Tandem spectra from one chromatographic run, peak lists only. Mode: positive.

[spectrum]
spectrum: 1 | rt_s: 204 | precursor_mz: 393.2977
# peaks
393.3007;100
347.1872;19
171.1368;16
282.9437;15
338.1093;15
367.2015;15
350.8863;11
329.8776;11
269.1581;10
349.9146;10
350.9416;9
351.1406;7

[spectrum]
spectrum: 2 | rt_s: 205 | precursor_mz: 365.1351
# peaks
365.1333;100
297.1146;15
281.1081;11
324.1537;10
359.2432;10
295.8177;10
363.0453;9

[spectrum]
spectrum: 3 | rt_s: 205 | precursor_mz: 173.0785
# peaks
173.0765;100
166.9879;36
167.9562;31
158.9718;28
127.9686;25
89.9065;23
168.0267;17

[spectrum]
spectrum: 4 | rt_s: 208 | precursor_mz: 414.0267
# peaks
393.0079;100
391.0102;98
373.0066;30
327.0539;28
133.0700;23
189.0871;23
245.0995;20
380.3360;19
390.0341;19
325.2072;18
411.9781;18
211.2032;16
294.9853;16
284.1635;15
366.0398;15
299.1149;14
328.0484;13
342.0466;13
329.0577;11
205.1317;7
391.1783;5

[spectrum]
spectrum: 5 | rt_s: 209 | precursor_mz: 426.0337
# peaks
156.0146;100
426.0361;83
329.0252;44
311.0151;38
247.0548;19
239.1315;18
168.0685;18
390.1420;17
265.1485;16
289.1666;16
398.0943;14
183.0890;13
257.0697;13
326.2120;13
303.1785;12
409.3429;11
213.0703;10
368.1090;10
293.1890;10
330.0225;9
365.1236;9
190.8524;8

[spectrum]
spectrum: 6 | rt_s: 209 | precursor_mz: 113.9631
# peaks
113.9623;100
89.9254;9

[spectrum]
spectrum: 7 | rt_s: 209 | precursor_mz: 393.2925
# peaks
149.0227;100
325.1798;75
279.1517;73
333.0564;63
177.1175;59
310.1836;55
313.2698;48
179.0447;47
295.1542;47
167.0361;43
355.1895;35
322.1709;33
316.9551;28
347.1890;25
370.2025;13

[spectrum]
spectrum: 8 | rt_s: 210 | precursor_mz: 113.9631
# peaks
114.0915;100
113.9623;42
114.0430;42
114.2503;13
114.2735;5

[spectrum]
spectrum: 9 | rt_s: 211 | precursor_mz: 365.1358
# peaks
365.1349;100
363.1796;13
269.0964;10
329.8572;9
255.0601;8
327.9432;8
315.0881;6
339.2245;4
299.1524;4

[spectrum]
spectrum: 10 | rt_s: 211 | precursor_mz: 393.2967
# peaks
393.3024;100
149.0234;16
347.1908;11
234.9869;11
317.2029;11
327.1556;10
225.1092;9
311.1883;8
281.1663;7
331.2264;6
330.1856;6
212.9980;5
366.1998;3
325.1980;2

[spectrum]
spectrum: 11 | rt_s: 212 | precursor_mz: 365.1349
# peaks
365.1367;100
319.1497;19
317.1969;17
135.1187;13
191.1080;13
305.1043;12
363.2284;10
298.9770;10
324.2038;10
349.1925;8
159.9837;8
279.1051;7
363.1767;3

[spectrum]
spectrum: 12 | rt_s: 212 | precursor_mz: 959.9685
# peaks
957.9932;100
959.9597;68
123.0848;22
923.0235;18
520.8672;18
601.9230;18
716.8369;17
941.0007;17
262.9694;16
825.9943;15
681.4470;15
541.2499;14
270.9116;14
359.1409;14
767.7994;14
664.9006;13
713.9662;13
817.4596;13
337.1011;13
860.7169;12
456.9226;12
297.9137;10

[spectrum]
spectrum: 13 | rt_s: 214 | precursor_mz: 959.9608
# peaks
959.9675;100
957.9797;53
424.4626;31
474.7982;28
657.9738;25
922.0297;22
794.8140;19
442.8017;18
507.4894;18
442.4842;17
831.4460;15
895.9602;15
920.8991;14
541.0491;12
898.5829;12
489.9098;11
694.9423;11
902.0344;11
606.9877;11
818.8853;10
915.9312;10
650.0016;10

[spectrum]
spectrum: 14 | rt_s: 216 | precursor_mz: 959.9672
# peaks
959.9639;100
957.9976;76
693.9376;23
490.0045;19
582.8015;19
424.8400;18
693.9739;17
714.9524;16
818.0225;16
922.0211;15
731.9174;15
331.2079;14
546.9722;14
901.9786;13
291.2011;12
343.9822;12
383.9645;11
509.9069;11
495.9831;10
825.9847;10
481.1237;10
941.4736;10

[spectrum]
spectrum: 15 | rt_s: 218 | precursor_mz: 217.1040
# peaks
217.1065;100
109.1008;24
170.9135;20
169.9474;17
174.9607;5

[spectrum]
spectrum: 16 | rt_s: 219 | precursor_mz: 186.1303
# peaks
186.1328;100
163.1141;39
145.9097;24
158.0096;22
102.8878;19
127.0944;19

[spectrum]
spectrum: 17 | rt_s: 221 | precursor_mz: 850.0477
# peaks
808.0027;100
850.0554;24
808.9991;16
675.9733;13
471.9584;8
245.9401;6
810.0126;6
543.9735;5
563.9707;5
676.9787;4
461.9959;4
300.9340;4
693.9926;4
379.0283;3
328.9876;3
451.9537;3
583.9648;3
248.9095;3

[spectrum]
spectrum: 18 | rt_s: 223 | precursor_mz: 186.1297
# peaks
163.1142;100
186.1310;43
181.1265;41
145.9179;18
116.9683;15
170.0552;14
117.9750;13
161.9705;11

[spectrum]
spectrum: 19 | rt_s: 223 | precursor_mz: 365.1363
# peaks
365.1349;100
235.1383;25
355.2283;22
363.1760;20
359.2502;17
363.2225;17
249.1852;16
305.2357;16
340.9023;15
324.2264;14
317.2029;13
215.0558;11
331.1085;11
323.0269;10
336.8556;9
337.0108;8
355.2708;4

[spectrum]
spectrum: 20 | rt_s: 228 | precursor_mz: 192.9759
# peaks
169.9612;100
167.9621;23
187.1900;15
187.4965;12

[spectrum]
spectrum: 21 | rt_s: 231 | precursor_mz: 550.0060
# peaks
115.9606;100
131.9721;53
319.9370;42
250.9083;40
247.9375;36
444.9489;34
200.1716;34
527.5148;34
151.9740;33
508.3054;33
128.9661;33
545.9503;31
248.9158;31
311.1740;28
526.9978;28
475.0519;27
166.9366;26
228.9089;26
321.9314;26
524.0043;26
337.1089;25
338.9496;25

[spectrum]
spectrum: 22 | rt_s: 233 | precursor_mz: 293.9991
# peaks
252.9754;100
208.9901;42
173.9649;28
135.1205;28
123.0868;23
251.9766;21
106.0249;18
235.0484;17
236.0540;16
209.1608;15
207.9890;15
264.8518;15
277.0735;11
99.0450;10
290.0337;10
235.1337;8
272.8519;8

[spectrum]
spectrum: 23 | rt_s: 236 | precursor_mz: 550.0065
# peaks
228.9059;100
526.9777;86
303.9803;63
115.9519;53
435.0710;53
333.8436;50
527.0898;49
248.9940;48
245.9805;44
392.9340;43
452.9635;43
454.9272;43
543.9094;42
349.2181;41
166.9387;40
246.9265;38
349.0250;38
300.8077;37
307.1391;37
309.1728;37
527.1341;36
133.9667;34

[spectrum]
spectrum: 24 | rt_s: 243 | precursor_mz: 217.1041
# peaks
217.1014;100
203.0832;27
200.1929;13
174.9301;12
172.8249;7
204.7832;4
210.1641;4

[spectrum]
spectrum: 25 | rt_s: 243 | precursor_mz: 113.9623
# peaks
114.0919;100
113.9633;97
113.0725;43
114.0492;39

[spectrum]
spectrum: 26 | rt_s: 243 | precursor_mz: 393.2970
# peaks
118.0855;100
331.1838;25
329.1633;22
149.0200;20
267.1487;19
353.2048;15
150.0226;15
155.0774;15
217.0276;13
278.1781;13
391.1898;8

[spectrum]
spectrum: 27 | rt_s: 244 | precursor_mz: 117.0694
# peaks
117.0692;100
91.0524;3

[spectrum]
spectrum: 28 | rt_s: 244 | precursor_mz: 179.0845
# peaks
179.0842;100
150.0488;9
98.9849;9

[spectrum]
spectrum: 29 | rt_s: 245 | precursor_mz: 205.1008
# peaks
205.1011;100
158.1182;33
80.9466;19
189.0395;19
105.0384;19
187.1124;16

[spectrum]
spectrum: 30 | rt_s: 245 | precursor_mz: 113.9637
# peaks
103.9433;100

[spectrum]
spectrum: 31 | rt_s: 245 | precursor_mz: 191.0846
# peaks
191.0869;100
167.9622;21
152.0646;13
189.0735;10
150.9354;7
168.9465;7

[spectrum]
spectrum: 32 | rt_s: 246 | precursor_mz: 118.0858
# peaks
118.0847;100
76.0398;12

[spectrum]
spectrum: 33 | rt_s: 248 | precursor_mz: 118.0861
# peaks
118.0844;100
90.9342;7

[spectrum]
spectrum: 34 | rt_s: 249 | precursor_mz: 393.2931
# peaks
393.2980;100
167.0314;20
371.2325;19
130.9993;16
219.1393;15
365.1862;15
168.0383;14
331.1699;14
329.1739;14
355.2347;14
307.1159;13
150.0287;13
350.0981;12
370.2151;12
368.9942;11
347.1203;7
328.3572;4

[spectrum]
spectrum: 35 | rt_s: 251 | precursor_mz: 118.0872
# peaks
118.0872;100
95.0174;12

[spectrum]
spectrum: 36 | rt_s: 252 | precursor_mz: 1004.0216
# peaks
943.9897;100
945.0043;16
946.0233;11
731.9567;7
372.9871;7
883.6262;7
84.0794;6
872.0262;6
83.0191;6
525.9977;6
577.6862;6
725.1236;6
831.6223;6
492.8562;5
271.1595;5
376.9519;5
943.8882;5
576.0712;5
1001.0738;4
642.5439;4
965.9715;4
601.9043;4

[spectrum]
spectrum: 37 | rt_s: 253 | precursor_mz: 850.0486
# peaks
807.9985;100
850.0411;48
809.0043;23
675.9824;20
655.9882;8
338.9291;8
451.9489;7
167.9440;6
523.9491;6
502.0232;5
543.9583;5
583.9720;5
232.9102;5
212.9202;4
185.9436;4
676.9651;4
809.9926;4
254.9632;4
563.9718;4
247.9247;4
271.8993;4
311.1029;4

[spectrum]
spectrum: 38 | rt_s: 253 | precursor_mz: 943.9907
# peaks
943.9938;100
320.9204;6
665.1823;6
763.2292;5
573.9358;4
680.0250;4
790.0082;4
543.1338;4
630.0342;4
754.7274;4
884.4344;4
588.8774;3
829.9725;3
930.4161;2
849.9490;1
918.0950;1

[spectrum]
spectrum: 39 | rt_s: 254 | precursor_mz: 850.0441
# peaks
807.9970;100
850.0491;33
809.0066;16
675.9888;10
299.9245;8
357.9390;6
676.9849;5
359.9659;4
247.9329;4
175.9899;4
155.9807;4
319.9306;4
431.9570;4
563.9536;4
320.9221;3
543.9449;3
248.9152;3
552.0190;3
254.9632;3
168.9464;3
194.9660;3

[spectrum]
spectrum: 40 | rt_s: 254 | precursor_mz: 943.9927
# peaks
943.9890;100
501.9473;4
334.9120;4
346.9513;4
393.9713;4
545.9417;4
690.5058;4
902.0214;3
406.9774;3
728.9035;3
869.0714;3
348.8348;3
577.3487;2
267.1735;1
380.7957;1
370.9420;1

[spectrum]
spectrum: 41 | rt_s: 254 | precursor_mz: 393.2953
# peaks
393.2982;100
193.0855;17
267.1310;14
347.1791;14
150.0242;14
336.9279;14
271.0884;13
318.9242;13
391.2060;13
294.9703;12
311.1192;12
179.8457;12
325.2132;11
195.1293;11
132.1012;10
363.1848;10
335.1658;9

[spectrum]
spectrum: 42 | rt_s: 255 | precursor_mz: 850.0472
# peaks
808.0016;100
850.0363;45
675.9801;16
809.0098;16
655.9818;9
693.9893;9
410.9893;6
319.9332;6
299.9238;6
246.9232;6
348.9740;6
563.9785;6
712.5225;5
368.9904;4
411.9360;4
706.0474;4
770.9678;4
581.9667;4
359.9421;4
543.9719;4
243.9343;4
340.9275;4

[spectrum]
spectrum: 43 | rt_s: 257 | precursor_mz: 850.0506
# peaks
808.0012;100
850.0529;38
809.0045;19
675.9792;12
543.9800;6
221.9551;5
655.9570;5
155.0005;4
246.9078;4
319.9315;3
329.9737;3
234.9580;3
410.9962;3
236.9573;3
386.9668;3

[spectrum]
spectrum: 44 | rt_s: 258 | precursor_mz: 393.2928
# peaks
356.9022;100
348.2202;92
370.2097;90
371.1932;61
270.9193;59
374.2456;59
149.0208;54
353.3429;31
308.8739;30
300.9008;26

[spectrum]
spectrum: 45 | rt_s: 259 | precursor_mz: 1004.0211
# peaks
943.9911;100
944.9818;35
337.1748;13
903.8172;12
371.1417;10
516.8153;10
657.9155;9
733.9273;9
790.0019;9
923.0042;9
947.1824;9
1001.9667;8
253.9230;8
568.0939;8
829.9315;8
530.2263;7
784.0963;7
945.9741;6
752.8525;6
326.9439;6
402.8498;6
736.4025;5

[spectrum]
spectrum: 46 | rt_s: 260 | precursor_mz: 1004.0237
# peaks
943.9901;100
365.1389;18
524.7579;15
88.0735;13
944.9852;13
470.9389;10
498.9956;10
636.3889;9
983.2613;9
462.9640;8
834.5586;8
566.9689;7
945.9608;7
983.9166;7
806.0328;5
474.9413;5
943.8856;4
714.0214;4

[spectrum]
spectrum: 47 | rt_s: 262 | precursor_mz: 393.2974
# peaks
393.2971;100
370.2139;12
329.1980;8
337.0983;8
307.2496;8
281.1747;7
356.8870;6
292.1265;6
365.1942;5
163.0204;5
354.2417;5
373.1437;5
311.1845;4
360.1982;4
143.0651;4
291.1165;3
369.0588;3
319.1618;3
112.8826;2

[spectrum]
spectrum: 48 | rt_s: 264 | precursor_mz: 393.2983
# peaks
393.2997;100
149.0228;25
150.0271;14
370.1991;9
281.1598;9
347.1899;8
267.1513;7
327.1548;6
167.0256;6
221.0969;5

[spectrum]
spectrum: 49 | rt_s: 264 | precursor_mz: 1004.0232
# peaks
943.9862;100
944.9982;18
283.9622;10
499.9343;9
642.8304;9
660.8969;8
426.8190;8
945.9978;8
718.8838;7
394.9421;6
901.9745;6
921.3875;6
888.7620;6
787.9583;5
852.6570;5
442.3079;5
545.6838;5
507.6168;5

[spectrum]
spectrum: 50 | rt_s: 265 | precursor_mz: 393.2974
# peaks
393.2987;100
370.1929;23
275.1241;15
254.9859;15
283.0990;12
253.0895;11
335.0159;11
149.0203;11
327.1577;10
309.1478;9
353.2365;9
326.2110;8
279.1630;8
238.1353;7
277.0880;7
372.1867;7
326.1960;7
331.1841;6
351.2792;5
127.0147;4
285.1622;3
370.3887;3

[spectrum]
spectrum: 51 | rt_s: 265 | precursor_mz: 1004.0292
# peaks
943.9882;100
944.9904;25
635.9700;11
944.1300;10
670.0453;10
306.9707;7
923.0118;7
425.1494;6
514.1163;6
363.2148;6
566.9128;5
598.7805;5
758.4185;5
922.0221;4
511.9202;4
735.8986;3
647.2321;3

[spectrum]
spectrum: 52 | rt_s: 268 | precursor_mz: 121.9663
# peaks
121.9664;100
122.0637;34
122.0067;14

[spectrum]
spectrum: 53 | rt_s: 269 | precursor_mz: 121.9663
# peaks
121.9675;100
100.9485;14
90.9441;3

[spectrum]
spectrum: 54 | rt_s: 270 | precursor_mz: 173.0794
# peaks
173.0772;100
149.9318;22
88.9107;21
167.9467;14
131.9257;5

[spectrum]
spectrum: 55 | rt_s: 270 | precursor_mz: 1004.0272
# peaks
943.9955;100
944.9860;22
327.0662;12
261.1548;11
552.8335;10
945.9714;10
473.8700;9
905.8708;7
229.9132;7
330.9303;6
811.9213;6
925.9438;6
860.0260;5
922.0082;5
593.0953;5
898.9534;4
1001.9615;4
716.9254;3

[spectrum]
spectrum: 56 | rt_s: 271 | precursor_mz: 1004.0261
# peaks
943.9872;100
945.0027;19
84.9100;11
226.9182;6
253.1381;6
923.0029;6
381.8559;6
566.8957;6
922.0319;6
707.4870;6
945.6666;6
901.6218;6
945.9981;5
537.0529;5
641.7125;5
646.9033;5
439.8017;4
659.0350;4
751.9213;4
966.5338;4

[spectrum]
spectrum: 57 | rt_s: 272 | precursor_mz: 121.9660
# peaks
121.9667;100
113.9643;16

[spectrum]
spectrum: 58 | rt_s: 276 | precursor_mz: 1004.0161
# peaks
943.9923;100
944.9880;30
84.0833;14
945.9935;12
751.2423;11
704.2095;10
323.1098;10
618.8993;9
961.9875;8
83.0225;7
763.3521;7
864.8726;7
422.9991;7
545.7800;7
941.8081;7
322.1102;6
750.8795;6
965.1078;6
925.1915;6
504.1428;5
601.9399;5
944.1316;4

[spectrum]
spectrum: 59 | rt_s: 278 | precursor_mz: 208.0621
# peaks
96.0872;100
127.1095;94
161.1003;80
107.0882;78
162.0013;72
179.0956;70
109.0995;58
184.1076;54

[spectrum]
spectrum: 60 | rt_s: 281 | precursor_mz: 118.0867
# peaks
118.0851;100
107.9459;13

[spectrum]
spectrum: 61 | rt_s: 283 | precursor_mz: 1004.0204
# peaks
943.9899;100
944.9921;21
921.9998;10
946.9670;8
321.9280;7
461.1605;7
226.0614;7
862.9724;6
1000.2709;6
678.9601;6
948.4501;5
525.8129;5
945.2274;5
794.8934;5
411.1391;4
945.9698;4
396.8376;4
925.8496;3
946.0732;3
169.1387;3

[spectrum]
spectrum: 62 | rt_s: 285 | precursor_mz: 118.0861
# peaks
118.0857;100
94.9302;4

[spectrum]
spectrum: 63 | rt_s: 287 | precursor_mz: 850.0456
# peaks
808.0001;100
850.0383;48
675.9727;29
808.9802;14
809.0093;12
245.9350;10
452.9387;9
238.9537;8
543.9525;8
563.9709;7
320.9082;7
317.9427;6
357.9456;5
451.9518;5
247.9283;5
268.9278;5
204.9424;5
115.9580;4
564.9645;4
377.1166;4
411.9500;4
328.9712;4

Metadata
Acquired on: maXis
Preparation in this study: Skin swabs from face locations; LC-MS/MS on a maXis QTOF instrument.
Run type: pooled QC
Dataset: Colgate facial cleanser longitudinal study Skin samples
